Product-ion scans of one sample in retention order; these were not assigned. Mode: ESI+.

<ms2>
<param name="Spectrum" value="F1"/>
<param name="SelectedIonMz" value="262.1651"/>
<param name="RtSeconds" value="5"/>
<m_z>254.0378 204.9151 163.9066 151.0774 148.1107 145.0813 141.0005 140.9585 137.0830 136.9233 131.0081 130.0201 129.0390 129.0121 127.0310 125.0551 123.0757 123.0505 122.9186 122.0657 120.9424 116.9701 114.9836 114.9507 112.9903 107.0820 100.9253 100.0072</m_z>
<rel>60.2 24.9 27.2 26.2 27.9 36.0 24.0 91.4 40.9 31.6 49.7 100.0 31.4 61.8 49.4 30.2 44.2 29.8 44.2 23.7 38.7 34.5 30.3 26.1 58.9 25.7 40.9 48.2</rel>
</ms2>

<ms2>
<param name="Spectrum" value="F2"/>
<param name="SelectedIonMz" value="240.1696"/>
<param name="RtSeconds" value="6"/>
<m_z>181.9014 176.0381 168.0387 155.1137 147.0811 145.0760 144.9425 144.8978 140.9575 140.0464 136.8755 136.0803 135.8930 134.8888 130.0259 125.0339 123.0959 121.9546 118.9842 116.9761 114.9739 112.9622 110.1370 110.0949 109.1032 107.0862 103.0511 100.9264</m_z>
<rel>48.4 33.4 31.3 36.4 26.3 24.5 22.8 95.0 22.3 37.6 22.8 22.9 22.3 23.5 26.7 56.1 55.0 25.0 26.4 35.2 26.0 39.9 23.9 100.0 27.9 34.1 38.9 95.3</rel>
</ms2>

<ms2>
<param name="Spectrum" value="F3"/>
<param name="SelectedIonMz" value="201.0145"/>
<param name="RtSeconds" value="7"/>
<m_z>174.0865 166.0339 158.1247 158.0869 150.1009 150.0450 146.0798 138.0471 138.0254 135.1392 131.0700 129.0305 128.0612 127.8816 123.0816 121.0778 119.0679 118.0622 117.0687 116.0480 115.0653 115.0008 114.9755 113.9639 108.0402 107.0780 100.9316 100.0875</m_z>
<rel>23.9 15.8 18.6 39.3 17.5 56.7 15.8 28.4 38.8 50.4 25.7 18.8 25.5 29.2 46.6 51.2 62.4 100.0 31.8 25.6 36.3 34.9 54.5 28.4 60.4 63.5 56.6 52.8</rel>
</ms2>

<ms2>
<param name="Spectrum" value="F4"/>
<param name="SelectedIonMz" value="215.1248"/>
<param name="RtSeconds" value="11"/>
<m_z>206.8142 199.8652 143.0731 140.9467 140.0531 139.8590 138.9597 135.9902 133.9248 132.0713 131.0729 122.9813 122.9363 121.0597 118.0692 116.0095 114.9508 114.0533 114.0352 112.9648 111.9626 108.1284 108.0796 106.9338 106.9130 102.9706 100.9264 100.0175</m_z>
<rel>48.4 38.7 33.2 100.0 37.2 33.3 23.7 98.2 41.2 36.6 75.5 26.0 42.7 46.2 61.7 67.1 25.7 21.6 29.8 55.5 24.6 24.8 72.1 22.5 23.0 34.2 27.0 78.6</rel>
</ms2>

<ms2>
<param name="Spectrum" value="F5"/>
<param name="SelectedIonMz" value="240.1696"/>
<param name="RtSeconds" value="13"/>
<m_z>198.1214 196.8900 159.8630 155.1164 154.1256 154.0793 137.0925 134.8914 132.9679 127.0481 123.0848 121.0357 118.9182 116.9965 114.9803 113.9610 112.9632 111.0987 110.0955 108.0374 107.9714 105.9485 105.0710 103.9585 101.9664 101.9430 100.9687 100.9306</m_z>
<rel>23.2 13.5 13.5 48.2 22.2 13.8 20.6 20.7 15.5 27.6 22.5 20.3 14.4 28.1 22.4 25.7 16.1 17.6 100.0 14.2 17.3 12.3 12.4 14.3 27.2 24.8 36.1 44.0</rel>
</ms2>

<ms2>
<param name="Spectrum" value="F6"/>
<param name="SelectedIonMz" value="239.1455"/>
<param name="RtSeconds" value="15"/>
<m_z>195.1430 189.1025 170.0231 166.0561 165.0989 155.1133 152.9050 152.0651 141.8898 140.0453 136.8676 136.0684 126.1248 125.1115 124.0358 123.0827 122.0668 119.0170 116.9907 115.0567 113.9637 110.0932 110.0567 105.0704 105.0134 104.0790 104.0587 104.0219</m_z>
<rel>10.6 8.3 14.0 9.0 12.5 28.8 8.1 9.0 12.0 13.7 10.7 16.1 9.2 33.3 11.6 17.5 19.3 16.0 14.3 9.9 42.1 100.0 18.8 13.8 10.4 10.0 8.2 12.1</rel>
</ms2>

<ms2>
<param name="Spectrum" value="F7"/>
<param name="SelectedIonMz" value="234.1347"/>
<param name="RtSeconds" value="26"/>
<m_z>218.0359 188.1344 175.9108 164.0843 164.0415 162.0899 160.1190 160.0855 157.0804 152.8679 134.8912 133.9040 132.9631 130.8927 121.0909 118.9237 118.0956 118.0572 116.9227 114.0073 113.9632 111.9628 109.0925 107.1095 107.0760 105.0691 102.9974 100.9351</m_z>
<rel>21.6 32.4 13.8 21.5 30.0 22.1 24.3 15.0 14.4 55.6 93.0 45.6 13.8 13.0 15.8 16.7 15.5 52.1 20.5 21.0 100.0 16.0 24.2 15.6 76.0 25.7 20.5 50.5</rel>
</ms2>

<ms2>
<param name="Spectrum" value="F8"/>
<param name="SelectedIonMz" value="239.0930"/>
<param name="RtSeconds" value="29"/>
<m_z>210.1497 196.1291 195.2082 195.1563 179.0332 155.1146 149.0982 136.8825 135.0457 133.0590 132.8951 127.1294 127.0473 126.1269 123.0560 121.0012 120.9577 119.0083 116.9908 114.9842 113.9712 112.9663 111.9944 111.1002 110.0955 109.0981 106.0306 103.9591</m_z>
<rel>37.9 28.1 28.3 31.5 37.7 30.0 31.6 26.6 55.4 29.4 41.2 47.1 36.6 25.3 47.7 30.7 72.4 100.0 74.9 42.7 65.7 43.7 30.1 54.9 89.4 55.6 33.7 35.8</rel>
</ms2>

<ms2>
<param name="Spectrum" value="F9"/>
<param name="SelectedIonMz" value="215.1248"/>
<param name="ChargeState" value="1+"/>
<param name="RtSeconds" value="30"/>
<m_z>198.0940 157.9102 157.0721 151.8988 145.1337 145.0879 145.0276 142.0971 142.0669 140.9534 139.8899 134.0920 133.9602 133.9285 125.0937 125.0592 122.9418 120.9792 120.9516 120.0262 116.9759 115.0580 115.0267 112.9282 107.0421 101.9507 101.9284 100.9281</m_z>
<rel>14.6 36.3 14.7 15.7 13.0 19.6 50.4 17.0 40.4 15.7 18.9 35.3 19.9 100.0 31.7 32.5 13.1 11.9 26.3 48.2 40.4 30.5 27.7 19.6 33.8 21.7 27.6 49.2</rel>
</ms2>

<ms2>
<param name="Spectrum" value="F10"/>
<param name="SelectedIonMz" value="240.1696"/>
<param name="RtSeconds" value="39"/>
<m_z>178.1175 162.9911 162.0056 156.1241 155.1127 138.1021 136.0791 131.0778 130.9202 126.9470 126.1266 125.0621 120.9768 120.9525 118.9177 117.0002 114.9881 113.9714 111.9763 111.0971 110.0951 109.0641 108.0453 107.0662 104.9580 102.9434 102.1174 100.9283</m_z>
<rel>10.3 12.3 22.4 14.6 88.9 12.9 10.5 18.2 11.8 19.8 45.2 22.8 21.1 23.9 20.0 22.1 22.7 16.9 12.5 23.2 100.0 9.2 10.4 16.9 20.3 20.8 11.0 10.2</rel>
</ms2>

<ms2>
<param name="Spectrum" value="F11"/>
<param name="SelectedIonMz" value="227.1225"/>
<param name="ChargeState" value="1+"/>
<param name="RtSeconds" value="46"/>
<m_z>224.8016 180.9069 168.0616 160.0447 158.0508 155.0479 151.0433 134.8880 133.9005 131.9288 129.8921 127.9654 126.9438 123.0851 122.9641 121.0080 117.0389 114.9431 109.0700 108.9670 105.0651 104.9345 104.0507 102.9568 101.0234 100.9535 100.9298 100.1065</m_z>
<rel>11.2 9.1 9.7 17.9 8.9 6.5 15.0 21.7 8.4 26.0 8.3 11.7 8.9 28.3 12.4 18.3 9.2 10.3 31.9 17.4 25.6 13.7 10.9 8.1 6.6 70.0 100.0 7.2</rel>
</ms2>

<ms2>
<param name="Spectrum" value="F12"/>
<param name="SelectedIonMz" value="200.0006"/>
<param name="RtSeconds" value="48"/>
<m_z>193.0858 179.1480 171.8234 148.8115 142.9704 142.9440 138.8918 132.9364 132.8952 130.8974 130.1627 122.9631 122.0495 121.9894 121.9699 119.1045 119.0778 117.0707 116.9732 114.9604 112.9620 109.0712 107.0422 106.0346 103.0518 102.9508 102.9310 100.9300</m_z>
<rel>20.0 19.7 21.5 21.0 26.3 20.3 20.0 23.0 28.8 24.9 21.3 26.0 20.6 38.1 65.6 25.8 47.0 22.8 71.5 100.0 30.2 36.0 49.0 56.6 73.7 24.5 58.0 50.5</rel>
</ms2>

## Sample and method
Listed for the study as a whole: rat, mouse
Acquired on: 6530 QTOF/MS
Preparation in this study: Plasma samples from orally dosed animals analysed by LC-MS/MS on an Agilent 6530 QTOF.
Run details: time: 4 h; material: plasma
Project: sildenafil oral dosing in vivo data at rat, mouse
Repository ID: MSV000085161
